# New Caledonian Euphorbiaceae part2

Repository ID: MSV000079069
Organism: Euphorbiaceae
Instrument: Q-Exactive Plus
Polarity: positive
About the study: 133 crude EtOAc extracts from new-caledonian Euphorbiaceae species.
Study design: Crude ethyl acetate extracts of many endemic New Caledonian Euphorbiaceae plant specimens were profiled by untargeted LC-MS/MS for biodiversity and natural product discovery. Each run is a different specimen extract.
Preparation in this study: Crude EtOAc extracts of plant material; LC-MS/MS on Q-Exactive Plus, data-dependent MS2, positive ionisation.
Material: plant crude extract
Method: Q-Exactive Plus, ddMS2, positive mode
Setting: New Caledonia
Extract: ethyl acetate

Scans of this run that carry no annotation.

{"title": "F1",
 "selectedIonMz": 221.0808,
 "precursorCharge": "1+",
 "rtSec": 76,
 "peak_list": [[55.0187, 15], [133.0648, 34], [137.0595, 9], [146.0727, 9], [150.0683, 13], [151.0754, 48], [161.0597, 73], [162.0675, 100], [163.0729, 9], [165.0911, 53], [174.0310, 11], [175.0754, 33], [177.0546, 15], [178.0626, 18], [179.0703, 41], [189.0544, 35], [190.0625, 47], [191.0339, 23], [193.0860, 73], [203.0699, 20], [206.0574, 99], [221.0806, 59]]}

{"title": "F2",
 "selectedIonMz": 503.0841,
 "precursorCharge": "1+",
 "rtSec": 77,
 "peak_list": [[132.9585, 9], [158.9737, 21], [179.0706, 8], [186.9692, 14], [198.9688, 27], [211.0050, 8], [211.9766, 21], [216.9791, 28], [225.9916, 10], [226.9999, 27], [234.9897, 100], [253.9871, 19], [265.9872, 28], [268.0023, 17], [269.0100, 27], [277.9871, 14], [280.0031, 15], [281.0103, 32], [289.9863, 10], [293.0109, 11], [356.0186, 12], [371.0445, 10]]}

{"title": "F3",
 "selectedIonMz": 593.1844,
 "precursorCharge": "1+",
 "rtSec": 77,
 "peak_list": [[185.0420, 5], [413.1222, 3], [431.1309, 3], [547.1796, 10], [575.1733, 67], [576.1765, 10], [593.1838, 100]]}

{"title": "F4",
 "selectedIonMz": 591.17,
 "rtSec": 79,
 "peak_list": [[70.9207, 1], [134.0131, 1], [159.1657, 1], [185.0421, 7], [297.0574, 13], [334.8850, 1], [429.1156, 5], [547.1774, 2], [591.1682, 100]]}

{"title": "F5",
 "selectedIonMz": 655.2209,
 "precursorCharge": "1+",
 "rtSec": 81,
 "peak_list": [[185.0423, 3], [493.1679, 13], [494.1736, 2], [655.2205, 100]]}

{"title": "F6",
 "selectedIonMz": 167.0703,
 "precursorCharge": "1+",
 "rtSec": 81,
 "peak_list": [[73.0290, 15], [121.0286, 100], [121.0648, 5], [122.0319, 4], [149.0597, 40], [157.0111, 5], [167.0703, 13]]}

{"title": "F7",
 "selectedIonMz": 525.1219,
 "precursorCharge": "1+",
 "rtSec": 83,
 "peak_list": [[231.0265, 100], [232.0307, 7], [317.0842, 71], [318.0884, 4], [525.1216, 20]]}

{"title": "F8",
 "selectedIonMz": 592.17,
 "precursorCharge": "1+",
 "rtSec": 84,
 "peak_list": [[185.0416, 6], [429.1162, 18], [430.1200, 7], [491.1133, 5], [503.1130, 1], [509.1237, 11], [515.1129, 1], [517.1295, 9], [535.1409, 4], [545.1221, 8], [547.1812, 3], [563.1366, 3], [592.1721, 100]]}

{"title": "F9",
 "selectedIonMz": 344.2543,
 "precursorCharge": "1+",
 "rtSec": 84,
 "peak_list": [[96.0812, 6], [114.0917, 100], [131.1181, 19], [227.1754, 32], [228.1593, 12], [244.2020, 11], [326.2441, 13], [327.2267, 11]]}

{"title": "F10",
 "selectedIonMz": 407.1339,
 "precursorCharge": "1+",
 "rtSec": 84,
 "peak_list": [[81.0342, 22], [107.0858, 38], [109.0288, 92], [119.0859, 34], [127.0389, 22], [131.0858, 24], [133.1011, 21], [135.0808, 25], [143.0855, 35], [145.1013, 73], [157.1015, 27], [159.0802, 21], [161.0963, 32], [171.0806, 24], [173.0960, 51], [183.0812, 23], [185.0963, 21], [189.0911, 28], [191.1071, 21], [251.1072, 22], [263.0911, 100], [343.1175, 29]]}

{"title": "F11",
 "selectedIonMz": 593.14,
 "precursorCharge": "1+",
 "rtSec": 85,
 "peak_list": [[147.0236, 5], [175.0184, 6], [185.0416, 12], [187.0187, 5], [237.0331, 5], [429.1181, 6], [430.1195, 17], [467.1154, 6], [491.1127, 21], [493.1295, 11], [505.1270, 10], [509.1237, 100], [510.1270, 10], [517.1288, 73], [518.1316, 12], [521.1252, 14], [529.1291, 10], [535.1385, 31], [536.1421, 4], [545.1234, 61], [546.1279, 5], [563.1361, 15]]}

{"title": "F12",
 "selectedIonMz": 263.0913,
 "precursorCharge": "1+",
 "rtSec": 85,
 "peak_list": [[81.0341, 9], [91.0547, 10], [93.0703, 15], [95.0497, 18], [105.0703, 22], [107.0859, 41], [117.0701, 10], [119.0858, 29], [121.0651, 10], [131.0858, 10], [133.1013, 35], [135.0806, 46], [143.0856, 28], [145.1014, 9], [147.0806, 22], [149.0961, 9], [161.0962, 32], [171.0805, 9], [179.1066, 9], [189.0911, 31], [207.1007, 9], [263.0908, 100]]}

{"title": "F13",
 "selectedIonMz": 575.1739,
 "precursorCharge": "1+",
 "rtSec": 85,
 "peak_list": [[135.0052, 14], [185.0424, 23], [233.0422, 38], [297.0581, 100], [298.0617, 6], [368.1262, 6], [369.1306, 19], [531.1842, 71], [532.1873, 10], [575.1762, 5]]}

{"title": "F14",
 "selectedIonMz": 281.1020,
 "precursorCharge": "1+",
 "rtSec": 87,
 "peak_list": [[55.0186, 16], [81.0340, 100], [176.0830, 14], [178.0624, 15], [181.0857, 17], [191.0703, 31], [192.0780, 16], [195.1014, 13], [204.0780, 33], [205.0495, 12], [206.0572, 16], [207.1019, 12], [208.0728, 9], [209.0810, 12], [219.0655, 17], [220.0728, 24], [221.0807, 68], [234.0885, 20], [235.0960, 21], [248.0676, 11], [250.0833, 10], [263.0912, 25]]}

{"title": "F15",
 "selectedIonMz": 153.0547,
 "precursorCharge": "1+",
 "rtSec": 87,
 "peak_list": [[95.0132, 5], [110.0366, 37], [125.0599, 100], [139.0390, 21], [153.0547, 38]]}

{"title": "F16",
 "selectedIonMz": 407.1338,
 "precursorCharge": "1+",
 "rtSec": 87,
 "peak_list": [[105.0704, 48], [107.0860, 49], [109.0289, 82], [119.0860, 44], [121.0652, 37], [131.0858, 35], [143.0859, 52], [145.1015, 100], [147.0808, 38], [157.1015, 60], [161.0962, 53], [169.1013, 38], [171.0809, 35], [173.0963, 97], [185.0964, 46], [189.0913, 47], [197.0964, 50], [207.1178, 34], [223.1120, 50], [235.1152, 34], [251.1075, 42], [263.0901, 71]]}

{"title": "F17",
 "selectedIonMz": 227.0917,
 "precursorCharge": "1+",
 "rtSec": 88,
 "peak_list": [[109.0650, 5], [135.0439, 7], [137.0598, 8], [139.0755, 20], [151.0756, 6], [152.0469, 9], [155.0705, 9], [163.0388, 7], [166.0626, 25], [167.0036, 6], [167.0703, 100], [168.0738, 6], [178.0625, 75], [179.0661, 6], [181.0860, 23], [183.0654, 9], [195.0652, 14], [196.0726, 6], [209.0808, 28]]}

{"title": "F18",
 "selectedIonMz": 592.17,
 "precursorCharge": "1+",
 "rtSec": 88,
 "peak_list": [[185.0421, 20], [186.0455, 1], [429.1166, 1], [491.1128, 4], [493.1254, 1], [503.1142, 1], [505.1268, 1], [509.1234, 16], [517.1284, 11], [519.1083, 1], [521.1260, 1], [529.1285, 1], [533.1272, 1], [535.1403, 5], [545.1227, 8], [592.1721, 100]]}

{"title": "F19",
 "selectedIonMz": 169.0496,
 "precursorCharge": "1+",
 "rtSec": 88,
 "peak_list": [[81.0340, 12], [109.0287, 45], [126.0313, 18], [127.0392, 13], [134.9198, 4], [141.0546, 100], [142.0577, 5], [155.0339, 48], [169.0495, 41]]}

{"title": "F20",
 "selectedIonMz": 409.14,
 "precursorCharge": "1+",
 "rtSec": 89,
 "peak_list": [[105.0702, 38], [107.0859, 51], [109.0288, 100], [119.0858, 48], [121.0651, 50], [143.0856, 41], [145.1014, 94], [146.1045, 88], [157.1014, 39], [158.1048, 54], [162.0995, 39], [170.1045, 48], [173.0965, 59], [174.0995, 73], [186.1000, 44], [190.0942, 47], [198.0999, 49], [208.1207, 42], [210.0995, 39], [224.1153, 63], [252.1104, 50], [264.0929, 50]]}

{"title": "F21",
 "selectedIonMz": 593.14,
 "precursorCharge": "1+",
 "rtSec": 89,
 "peak_list": [[175.0184, 5], [185.0424, 13], [467.1149, 5], [491.1125, 24], [493.1313, 13], [495.1116, 7], [503.1128, 9], [505.1284, 5], [509.1236, 100], [510.1274, 9], [515.1118, 5], [517.1295, 61], [518.1326, 10], [521.1229, 15], [529.1285, 9], [533.1243, 9], [535.1398, 23], [545.1239, 59], [546.1257, 4], [563.1353, 14]]}

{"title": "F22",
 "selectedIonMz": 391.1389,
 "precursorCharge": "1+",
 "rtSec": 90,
 "peak_list": [[57.0706, 13], [71.0861, 14], [81.0339, 30], [85.0289, 39], [107.0858, 57], [109.0290, 18], [119.0859, 19], [121.0651, 13], [145.1012, 26], [147.0805, 12], [149.0233, 100], [153.0914, 12], [157.1012, 35], [159.1167, 19], [169.1012, 13], [173.0963, 26], [175.1120, 18], [187.1118, 17], [197.0959, 15], [215.1065, 24], [243.1012, 13], [363.1436, 37]]}

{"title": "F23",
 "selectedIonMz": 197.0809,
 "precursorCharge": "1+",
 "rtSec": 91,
 "peak_list": [[73.0290, 26], [125.0598, 15], [151.0389, 100], [152.0423, 5], [179.0702, 22]]}

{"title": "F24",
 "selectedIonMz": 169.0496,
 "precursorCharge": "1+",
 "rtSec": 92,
 "peak_list": [[65.0392, 5], [81.0340, 5], [93.0339, 9], [109.0287, 29], [111.0443, 14], [125.0599, 6], [126.0312, 17], [141.0546, 100], [169.0495, 34]]}

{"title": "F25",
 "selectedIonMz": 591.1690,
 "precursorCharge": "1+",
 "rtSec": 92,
 "peak_list": [[59.9574, 1], [81.9606, 2], [103.0565, 2], [138.9694, 1], [174.8798, 2], [185.0423, 11], [195.0235, 2], [465.1010, 2], [491.1186, 3], [507.1056, 17], [508.1142, 2], [515.1141, 12], [533.1246, 8], [543.1104, 7], [591.1676, 100]]}

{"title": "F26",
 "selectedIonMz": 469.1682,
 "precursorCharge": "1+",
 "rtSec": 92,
 "peak_list": [[95.0108, 8], [112.0134, 8], [113.0212, 17], [185.0419, 22], [201.0370, 9], [203.0521, 7], [232.0704, 100], [233.0743, 11], [259.0785, 16], [275.0887, 11], [438.1493, 15], [439.1575, 11], [469.1674, 44]]}

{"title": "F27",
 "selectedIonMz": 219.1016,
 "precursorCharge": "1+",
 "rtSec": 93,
 "peak_list": [[129.0699, 14], [131.0855, 27], [134.9561, 5], [141.0697, 13], [157.0111, 7], [157.0647, 17], [158.0728, 6], [159.0066, 15], [159.0804, 27], [161.0962, 5], [169.0645, 13], [170.0719, 6], [173.0966, 5], [174.0675, 47], [175.0750, 12], [186.0677, 13], [189.0909, 100], [190.0943, 9], [191.1060, 5], [192.9623, 10], [201.0909, 40], [219.1013, 40]]}

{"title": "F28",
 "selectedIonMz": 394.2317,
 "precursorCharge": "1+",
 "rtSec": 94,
 "peak_list": [[266.1837, 30], [267.1874, 2], [394.2313, 100]]}

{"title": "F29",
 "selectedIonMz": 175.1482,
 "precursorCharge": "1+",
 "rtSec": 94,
 "peak_list": [[55.0549, 3], [69.0705, 9], [81.0704, 10], [91.0546, 2], [95.0859, 8], [105.0702, 10], [107.0858, 4], [119.0857, 46], [120.0888, 3], [132.9580, 3], [133.1012, 57], [134.1041, 3], [147.1167, 12], [160.1246, 3], [175.1481, 100]]}

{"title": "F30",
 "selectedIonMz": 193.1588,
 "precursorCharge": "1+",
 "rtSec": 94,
 "peak_list": [[55.0549, 13], [69.0705, 16], [81.0703, 13], [83.0496, 21], [83.0860, 5], [93.0703, 9], [95.0859, 25], [105.0701, 10], [107.0858, 12], [109.1014, 26], [119.0857, 44], [121.1014, 9], [123.0806, 7], [133.1011, 59], [135.1168, 28], [137.0960, 22], [147.1167, 15], [149.1325, 7], [151.1481, 6], [175.1480, 100], [176.1510, 9], [193.1586, 32]]}

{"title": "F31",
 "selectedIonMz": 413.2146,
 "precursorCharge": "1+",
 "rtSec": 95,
 "peak_list": [[65.9661, 2], [201.0363, 1], [203.0524, 15], [413.2141, 100]]}

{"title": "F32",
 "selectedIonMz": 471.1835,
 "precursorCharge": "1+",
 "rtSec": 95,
 "peak_list": [[95.0107, 8], [112.0134, 6], [113.0212, 15], [185.0420, 19], [201.0367, 7], [203.0528, 9], [219.0637, 6], [234.0860, 100], [235.0914, 14], [259.0786, 25], [277.1039, 13], [309.1312, 5], [440.1638, 6], [441.1724, 17], [471.1837, 98]]}

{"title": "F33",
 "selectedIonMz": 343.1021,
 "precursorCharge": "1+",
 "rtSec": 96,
 "peak_list": [[69.0341, 7], [81.0340, 19], [85.0288, 7], [109.0287, 7], [140.0467, 10], [155.0701, 7], [181.0494, 100], [182.0529, 5]]}

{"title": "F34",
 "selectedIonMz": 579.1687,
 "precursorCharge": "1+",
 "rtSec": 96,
 "peak_list": [[65.8880, 4], [144.8816, 2], [175.0365, 21], [181.0493, 5], [196.1008, 2], [219.0638, 2], [220.0334, 3], [221.0415, 4], [235.0591, 3], [237.0729, 26], [360.9632, 28], [361.9677, 3], [365.0849, 12], [380.0990, 2], [394.0080, 2], [427.6604, 2], [468.1333, 3], [489.1347, 3], [579.1689, 100]]}

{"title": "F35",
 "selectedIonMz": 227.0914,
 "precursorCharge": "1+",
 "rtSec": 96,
 "peak_list": [[55.0185, 5], [73.0290, 44], [123.0441, 9], [140.0467, 42], [155.0701, 36], [181.0494, 100], [182.0529, 7], [209.0806, 15]]}

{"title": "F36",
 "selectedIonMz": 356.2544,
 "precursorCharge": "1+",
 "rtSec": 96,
 "peak_list": [[85.0653, 12], [96.0812, 7], [113.0599, 9], [114.0915, 100], [131.1179, 11], [190.1228, 5], [208.1330, 18], [227.1751, 13], [244.2020, 5]]}

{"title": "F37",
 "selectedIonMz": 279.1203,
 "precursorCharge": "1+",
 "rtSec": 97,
 "peak_list": [[61.0113, 11], [106.9746, 2], [132.8373, 3], [149.0233, 48], [150.0271, 2], [204.0750, 17], [219.0565, 4], [279.1200, 100]]}

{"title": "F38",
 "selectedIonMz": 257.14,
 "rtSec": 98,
 "peak_list": [[57.0342, 6], [89.9402, 5], [101.9500, 8], [105.0701, 19], [133.0648, 54], [134.9561, 69], [137.0597, 100], [138.0636, 5], [150.9509, 45], [152.9665, 22], [163.0755, 7], [165.0910, 18], [168.9615, 9], [175.0755, 4], [178.9458, 32], [179.9636, 5], [196.9563, 17], [197.9735, 10], [234.9514, 7], [234.9885, 8]]}

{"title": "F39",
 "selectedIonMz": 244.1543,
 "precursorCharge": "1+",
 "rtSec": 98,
 "peak_list": [[85.0652, 75], [113.0599, 46], [114.0915, 100], [115.0948, 4], [132.1019, 18]]}

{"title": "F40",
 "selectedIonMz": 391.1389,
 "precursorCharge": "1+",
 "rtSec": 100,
 "peak_list": [[71.0861, 15], [81.0340, 43], [85.0288, 62], [107.0858, 20], [109.0286, 19], [119.0857, 19], [127.0390, 12], [133.1013, 11], [143.0855, 11], [145.1012, 32], [147.0805, 12], [149.0232, 100], [157.1014, 11], [159.1171, 11], [161.0954, 17], [165.0911, 11], [171.0810, 10], [173.0957, 29], [187.1112, 14], [189.0910, 11], [197.0962, 11], [363.1436, 62]]}

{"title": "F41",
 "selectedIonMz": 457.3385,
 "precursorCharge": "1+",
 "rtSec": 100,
 "peak_list": [[96.0812, 10], [114.0915, 100], [131.1181, 15], [209.1648, 8], [226.1909, 5], [227.1751, 42], [228.1591, 19], [244.2014, 17], [327.2272, 7], [340.2584, 13], [357.2853, 6], [439.3284, 13], [440.3117, 6]]}

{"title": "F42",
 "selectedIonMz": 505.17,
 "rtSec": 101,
 "peak_list": [[115.0367, 43], [192.0419, 7], [193.0495, 54], [413.1205, 15], [414.1257, 2], [505.1674, 100]]}

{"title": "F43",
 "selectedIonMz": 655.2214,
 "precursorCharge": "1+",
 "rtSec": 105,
 "peak_list": [[65.8816, 1], [185.0427, 2], [493.1681, 17], [494.1717, 1], [655.2204, 100]]}

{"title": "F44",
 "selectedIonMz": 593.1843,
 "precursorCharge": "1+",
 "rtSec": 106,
 "peak_list": [[181.0493, 5], [189.0520, 68], [205.0474, 33], [220.0343, 12], [235.0574, 7], [250.0807, 100], [251.0883, 65], [365.0831, 28], [501.1389, 5], [593.1833, 63]]}

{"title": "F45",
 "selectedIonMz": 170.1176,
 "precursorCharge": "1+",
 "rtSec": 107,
 "peak_list": [[55.0549, 44], [63.9189, 28], [67.0549, 26], [72.0449, 28], [79.0547, 39], [81.0703, 16], [83.0860, 81], [86.0605, 14], [89.0713, 35], [93.0702, 20], [97.1015, 100], [100.1124, 16], [107.0858, 81], [109.0287, 23], [124.1121, 48], [125.0962, 75], [127.0391, 24], [135.0806, 30], [141.0545, 42], [142.1226, 19], [153.0182, 17], [170.1175, 22]]}

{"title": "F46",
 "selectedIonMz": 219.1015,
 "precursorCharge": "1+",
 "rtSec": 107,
 "peak_list": [[61.0112, 6], [129.0700, 16], [131.0856, 30], [134.9563, 9], [141.0697, 17], [150.9509, 7], [157.0109, 12], [157.0647, 20], [158.0717, 6], [159.0066, 23], [159.0804, 31], [169.0642, 14], [170.0728, 5], [174.0675, 53], [175.0748, 13], [186.0673, 12], [189.0909, 100], [190.0942, 9], [191.1066, 8], [192.9619, 12], [201.0909, 45], [219.1013, 49]]}

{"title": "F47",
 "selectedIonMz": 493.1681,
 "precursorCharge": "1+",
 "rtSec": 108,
 "peak_list": [[153.0181, 4], [179.0343, 3], [181.0489, 4], [213.0802, 2], [289.1966, 3], [300.8486, 3], [444.7155, 3], [493.1677, 100]]}

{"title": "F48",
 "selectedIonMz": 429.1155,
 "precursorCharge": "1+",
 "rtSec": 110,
 "peak_list": [[189.1617, 1], [195.9831, 2], [354.7476, 2], [429.1158, 100]]}

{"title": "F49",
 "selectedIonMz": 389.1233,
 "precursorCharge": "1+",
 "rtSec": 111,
 "peak_list": [[119.0858, 19], [125.0234, 21], [145.1011, 29], [157.1012, 26], [169.1014, 22], [171.0804, 21], [173.0961, 24], [185.0960, 28], [197.0958, 36], [213.0911, 21], [215.1069, 26], [217.0850, 18], [223.1118, 25], [235.1120, 19], [243.1015, 57], [251.1066, 33], [279.1023, 25], [297.1124, 23], [315.1223, 31], [325.1066, 19], [343.1174, 83], [371.1120, 100]]}

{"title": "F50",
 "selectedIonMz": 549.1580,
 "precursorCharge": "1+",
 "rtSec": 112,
 "peak_list": [[191.0319, 5], [205.0474, 8], [206.0550, 100], [207.0625, 44], [220.0341, 17], [365.0854, 22], [549.1592, 37]]}

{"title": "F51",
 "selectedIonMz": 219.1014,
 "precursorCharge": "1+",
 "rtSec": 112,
 "peak_list": [[129.0699, 14], [131.0855, 26], [134.9560, 4], [141.0697, 15], [157.0647, 20], [158.0725, 7], [159.0064, 7], [159.0803, 28], [169.0644, 15], [170.0721, 6], [174.0674, 46], [175.0752, 12], [186.0674, 12], [189.0908, 100], [190.0943, 9], [191.1065, 6], [192.9623, 5], [201.0908, 40], [219.1012, 39]]}

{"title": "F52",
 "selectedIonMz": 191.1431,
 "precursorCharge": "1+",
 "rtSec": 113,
 "peak_list": [[69.0341, 9], [69.0705, 3], [81.0703, 2], [83.0496, 6], [93.0702, 3], [95.0860, 4], [107.0858, 15], [119.0857, 3], [121.0651, 3], [121.1014, 11], [131.0856, 5], [133.1012, 8], [135.0804, 6], [135.1169, 4], [145.1011, 2], [147.1168, 4], [149.0961, 3], [149.1325, 6], [158.1087, 2], [163.1482, 3], [173.1325, 12], [191.1430, 100]]}

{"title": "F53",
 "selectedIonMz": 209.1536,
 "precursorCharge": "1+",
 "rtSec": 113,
 "peak_list": [[69.0341, 9], [69.0705, 17], [83.0496, 27], [93.0704, 13], [95.0860, 26], [97.0653, 10], [107.0858, 49], [109.0650, 11], [109.1015, 22], [111.0807, 11], [121.1014, 35], [125.0962, 16], [133.1012, 30], [135.0807, 10], [135.1169, 100], [149.1325, 35], [151.1118, 62], [153.0909, 24], [163.1480, 20], [173.1325, 17], [191.1429, 42], [209.1534, 24]]}

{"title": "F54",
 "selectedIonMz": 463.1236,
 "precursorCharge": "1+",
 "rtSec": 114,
 "peak_list": [[153.0182, 100], [154.0217, 4], [221.0811, 4], [232.0729, 6], [247.0965, 17], [275.0913, 20], [446.2629, 9]]}

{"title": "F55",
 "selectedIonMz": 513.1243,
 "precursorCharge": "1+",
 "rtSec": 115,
 "peak_list": [[63.8887, 14], [125.0598, 8], [153.0546, 61], [154.0624, 10], [169.0497, 20], [170.0569, 5], [184.0730, 19], [185.0809, 100], [186.0844, 5]]}

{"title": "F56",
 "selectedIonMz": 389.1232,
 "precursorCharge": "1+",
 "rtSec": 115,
 "peak_list": [[85.0289, 33], [105.0703, 39], [107.0859, 100], [119.0859, 67], [121.1014, 31], [133.0650, 34], [133.1014, 34], [143.0856, 44], [145.1015, 49], [147.0804, 31], [157.1013, 82], [159.0806, 35], [159.1165, 30], [161.0963, 58], [171.0809, 34], [173.0961, 44], [175.1119, 33], [177.0549, 43], [185.0962, 59], [197.0959, 29], [213.0912, 35], [215.1066, 29]]}

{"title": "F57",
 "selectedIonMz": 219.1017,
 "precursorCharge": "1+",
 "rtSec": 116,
 "peak_list": [[64.0079, 9], [129.0701, 16], [131.0856, 31], [134.9561, 10], [141.0697, 17], [150.9513, 5], [157.0648, 20], [158.0729, 6], [159.0066, 13], [159.0804, 27], [169.0647, 13], [170.0721, 6], [173.0967, 5], [174.0674, 47], [175.0751, 11], [186.0675, 13], [189.0909, 100], [190.0944, 8], [191.1068, 7], [192.9622, 7], [201.0910, 39], [219.1013, 43]]}

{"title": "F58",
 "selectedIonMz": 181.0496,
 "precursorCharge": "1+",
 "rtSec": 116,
 "peak_list": [[61.0114, 2], [65.0392, 11], [67.0549, 5], [69.0340, 1], [82.0418, 4], [84.9603, 3], [85.0289, 9], [93.0340, 5], [95.0495, 3], [97.0652, 5], [108.0208, 2], [110.0365, 7], [111.0445, 4], [125.0599, 6], [138.0311, 4], [142.0261, 4], [153.0546, 16], [157.0109, 3], [163.0390, 5], [171.0651, 17], [174.9849, 2], [181.0495, 100]]}

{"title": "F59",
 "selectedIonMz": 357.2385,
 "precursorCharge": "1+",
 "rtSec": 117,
 "peak_list": [[85.0652, 24], [96.0812, 11], [113.0599, 15], [114.0915, 100], [132.1019, 11], [190.1226, 7], [207.1493, 5], [208.1331, 20], [227.1753, 7], [228.1592, 24], [245.1856, 7]]}

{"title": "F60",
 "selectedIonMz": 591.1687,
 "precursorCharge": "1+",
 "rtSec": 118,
 "peak_list": [[547.1775, 27], [549.1584, 100], [550.1625, 14], [572.3768, 15], [591.1682, 25]]}

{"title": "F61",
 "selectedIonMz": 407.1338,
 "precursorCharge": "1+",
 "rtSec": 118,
 "peak_list": [[107.0859, 80], [109.0289, 57], [119.0859, 68], [121.0651, 33], [135.0806, 37], [143.0856, 33], [145.1010, 71], [153.0910, 50], [157.1012, 100], [159.1169, 36], [161.0962, 46], [171.0805, 36], [173.0960, 86], [175.1119, 66], [189.0917, 44], [197.0960, 33], [201.0911, 37], [209.0957, 33], [215.1069, 33], [223.1111, 42], [251.1066, 35], [263.0904, 68]]}

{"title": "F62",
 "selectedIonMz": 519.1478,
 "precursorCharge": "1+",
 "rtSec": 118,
 "peak_list": [[54.0328, 2], [113.0364, 2], [137.0606, 2], [161.0204, 3], [175.0359, 4], [176.0435, 15], [177.0522, 12], [220.0348, 14], [262.3122, 2], [365.0851, 21], [489.1348, 3], [519.1473, 100]]}

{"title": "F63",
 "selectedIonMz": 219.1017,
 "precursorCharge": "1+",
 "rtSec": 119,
 "peak_list": [[63.9941, 8], [129.0700, 15], [131.0857, 28], [134.9568, 7], [141.0699, 17], [157.0648, 21], [158.0726, 8], [159.0065, 9], [159.0805, 29], [169.0647, 17], [170.0726, 7], [173.0960, 4], [174.0676, 48], [175.0749, 14], [186.0677, 12], [189.0910, 100], [190.0943, 9], [191.1070, 6], [192.9622, 6], [201.0911, 41], [202.0940, 5], [219.1015, 41]]}
